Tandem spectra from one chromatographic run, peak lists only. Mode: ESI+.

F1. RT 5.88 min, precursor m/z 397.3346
|Peak m/z|Relative|
|---|---|
|69.0457|6|
|77.0066|7|
|95.0479|2|
|95.0850|4|
|109.1025|4|
|137.0088|3|
|145.0437|4|
|153.0041|3|
|154.9971|2|
|167.0614|3|
|168.0734|5|
|171.0153|4|
|319.3068|2|
|321.3290|10|
|322.3288|4|
|361.3061|3|
|365.1781|2|
|377.2168|4|
|378.2177|2|
|379.3141|100|
|380.3188|25|
|381.3180|7|
|395.2220|15|

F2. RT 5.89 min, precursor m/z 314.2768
|Peak m/z|Relative|
|---|---|
|67.0553|9|
|71.0500|9|
|79.0545|9|
|81.0335|17|
|81.0707|30|
|83.0493|10|
|93.0708|16|
|95.0493|100|
|95.0860|48|
|96.0527|10|
|99.0444|12|
|104.9830|9|
|105.0186|19|
|107.0846|9|
|109.1030|12|
|114.9523|21|
|118.9985|22|
|121.0146|37|
|121.1040|14|
|123.0797|11|
|133.1031|10|
|134.9953|9|
|137.0093|39|
|149.0107|10|
|153.0056|12|
|155.0179|17|
|171.0158|11|
|174.9570|9|
|192.9476|10|
|194.9473|10|
|207.0320|11|
|208.9612|20|
|209.0148|13|
|221.1860|9|
|225.0448|21|
|279.2326|13|

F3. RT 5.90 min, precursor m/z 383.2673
|Peak m/z|Relative|
|---|---|
|67.0553|3|
|74.0623|9|
|79.0572|4|
|83.0856|8|
|95.0493|3|
|111.0394|4|
|112.0388|4|
|113.0328|5|
|114.9510|7|
|122.0268|5|
|127.0299|4|
|129.0496|7|
|134.9953|6|
|137.0088|14|
|138.0097|6|
|145.0416|4|
|153.0042|5|
|171.0140|5|
|190.9528|7|
|192.9455|4|
|196.9752|4|
|204.9766|4|
|210.0236|3|
|210.9694|5|
|214.9908|4|
|253.1496|4|
|293.1239|3|
|295.0741|5|
|311.1843|4|
|338.1554|5|
|363.2333|7|
|363.3185|4|
|365.2498|7|
|365.2702|7|
|381.2418|100|
|381.3326|7|

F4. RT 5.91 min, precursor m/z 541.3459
|Peak m/z|Relative|
|---|---|
|121.0146|6|
|137.0096|5|
|153.0021|2|
|171.0142|3|
|205.1086|7|
|221.1029|2|
|223.1189|6|
|239.1117|5|
|289.2027|7|
|290.2031|2|
|307.2110|13|
|308.2131|4|
|329.1943|2|
|379.3122|2|
|523.3196|4|
|539.3196|100|

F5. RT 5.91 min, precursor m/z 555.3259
|Peak m/z|Relative|
|---|---|
|137.0072|2|
|171.0179|2|
|205.1057|6|
|208.1151|3|
|217.1193|3|
|249.1453|3|
|249.1891|4|
|251.1557|3|
|251.2003|2|
|253.1402|7|
|278.1478|2|
|291.1908|2|
|307.2139|2|
|317.2117|2|
|326.1879|3|
|326.6917|2|
|329.1898|5|
|330.1898|2|
|343.1709|2|
|361.1930|2|
|363.1717|2|
|381.1832|3|
|391.1663|2|
|393.2076|3|
|395.1562|3|
|404.6582|3|
|537.3077|4|
|537.3875|4|
|539.3087|3|
|539.4152|2|
|540.4034|4|
|552.3552|6|
|553.2986|100|

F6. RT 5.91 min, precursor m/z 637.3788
|Peak m/z|Relative|
|---|---|
|284.9545|2|
|289.2043|2|
|291.1929|3|
|293.2078|3|
|307.2094|4|
|317.2035|2|
|319.2249|32|
|320.2274|6|
|321.2393|19|
|322.2414|3|
|326.1881|7|
|326.6860|5|
|327.1831|5|
|327.6864|4|
|329.1483|2|
|329.1936|100|
|330.1962|27|
|331.1909|14|
|333.1963|3|
|335.2198|13|
|336.2234|3|
|337.2346|7|
|343.1731|34|
|344.1741|5|
|345.1660|2|
|363.1724|2|
|367.2597|2|
|369.0526|3|
|381.1801|2|
|381.2455|2|
|383.0684|2|
|383.2590|3|
|387.0584|3|
|471.1584|2|

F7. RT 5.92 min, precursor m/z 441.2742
|Peak m/z|Relative|
|---|---|
|149.0455|7|
|185.0637|8|
|200.1015|8|
|252.9878|12|
|254.9680|8|
|256.9768|10|
|263.1438|30|
|268.9784|8|
|270.9979|9|
|272.1507|15|
|279.1599|10|
|286.1767|19|
|287.1830|8|
|293.1914|8|
|311.0455|10|
|325.0366|8|
|326.1845|100|
|326.6864|49|
|327.1884|35|
|335.1954|8|
|345.1605|13|
|345.1951|7|
|353.2124|8|
|363.1674|9|
|381.1796|10|
|381.2187|8|
|383.2665|18|
|397.2088|17|
|398.2093|8|
|405.1775|8|
|423.1881|15|
|424.1812|8|
|425.2916|14|
|426.3063|8|
|439.2465|18|
|439.3380|13|

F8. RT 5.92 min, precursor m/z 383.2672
|Peak m/z|Relative|
|---|---|
|74.0587|5|
|77.0048|7|
|81.0716|5|
|84.9592|4|
|102.0903|5|
|118.9947|4|
|137.0078|13|
|145.0704|4|
|148.9759|4|
|153.0036|11|
|161.9843|4|
|167.9745|4|
|171.0136|7|
|174.9584|6|
|175.9888|4|
|176.9386|7|
|195.0450|4|
|200.1164|6|
|208.9631|5|
|219.0691|4|
|221.0560|4|
|225.0884|4|
|226.9726|4|
|237.0873|3|
|245.1370|4|
|254.1328|4|
|259.0526|6|
|297.1730|4|
|313.2011|4|
|319.1973|4|
|345.1614|9|
|353.2029|5|
|369.2498|3|
|381.1846|5|
|381.2431|100|
|381.3294|5|

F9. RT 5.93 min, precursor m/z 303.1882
|Peak m/z|Relative|
|---|---|
|75.0262|7|
|81.0696|2|
|95.0865|2|
|104.9836|4|
|118.9988|69|
|119.9985|5|
|121.0139|49|
|122.9932|4|
|133.0144|3|
|134.9937|9|
|135.0307|5|
|137.0092|100|
|138.0094|6|
|138.9895|3|
|139.0064|6|
|151.0246|7|
|153.0036|49|
|154.0044|5|
|155.0199|21|
|156.0206|3|
|159.0303|4|
|171.0146|33|
|172.0125|2|
|173.0463|3|
|176.9383|3|
|191.0578|3|
|201.0754|2|
|203.0910|5|
|221.1028|3|

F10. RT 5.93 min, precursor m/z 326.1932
|Peak m/z|Relative|
|---|---|
|77.0059|100|
|95.0157|18|
|95.0499|6|
|95.0859|9|
|101.0424|5|
|103.0227|6|
|109.1011|6|
|117.0374|6|
|121.0143|63|
|129.0740|5|
|137.0089|40|
|143.0905|6|
|151.0775|11|
|153.0038|36|
|154.0045|5|
|155.0187|10|
|171.0143|20|
|179.0497|7|
|182.9974|5|
|188.0564|7|
|203.0851|8|
|205.1082|24|
|221.0972|22|
|222.0872|7|
|223.1182|14|
|230.1017|16|
|235.1714|5|
|239.1152|11|
|245.1320|13|
|254.1365|14|
|263.1414|36|
|264.1431|6|
|289.1999|10|
|292.1335|6|
|307.2101|10|
|309.2616|15|

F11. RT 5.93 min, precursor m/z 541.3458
|Peak m/z|Relative|
|---|---|
|121.0139|7|
|137.0099|5|
|153.0053|3|
|205.1072|4|
|221.1009|3|
|223.1177|4|
|289.2016|9|
|290.2004|3|
|307.2127|11|
|308.2133|3|
|329.1934|3|
|523.3226|5|
|523.4117|3|
|539.3187|100|

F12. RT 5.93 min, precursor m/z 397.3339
|Peak m/z|Relative|
|---|---|
|69.0450|7|
|77.0063|5|
|81.0698|2|
|95.0158|3|
|121.0162|3|
|123.1173|3|
|125.9800|2|
|137.0076|3|
|145.0435|3|
|151.0255|4|
|153.0026|3|
|155.0222|3|
|168.0728|5|
|171.0168|5|
|179.0010|3|
|186.1044|2|
|213.0568|8|
|254.9957|3|
|285.1698|2|
|303.2321|2|
|321.3303|11|
|322.3308|2|
|361.3037|4|
|379.1926|2|
|379.3145|100|
|380.3173|28|
|381.3161|7|
|395.2220|11|
|395.3106|2|

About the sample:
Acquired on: maXis
Run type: blank
Dataset: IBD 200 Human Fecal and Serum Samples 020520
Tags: human, fecal, IBD
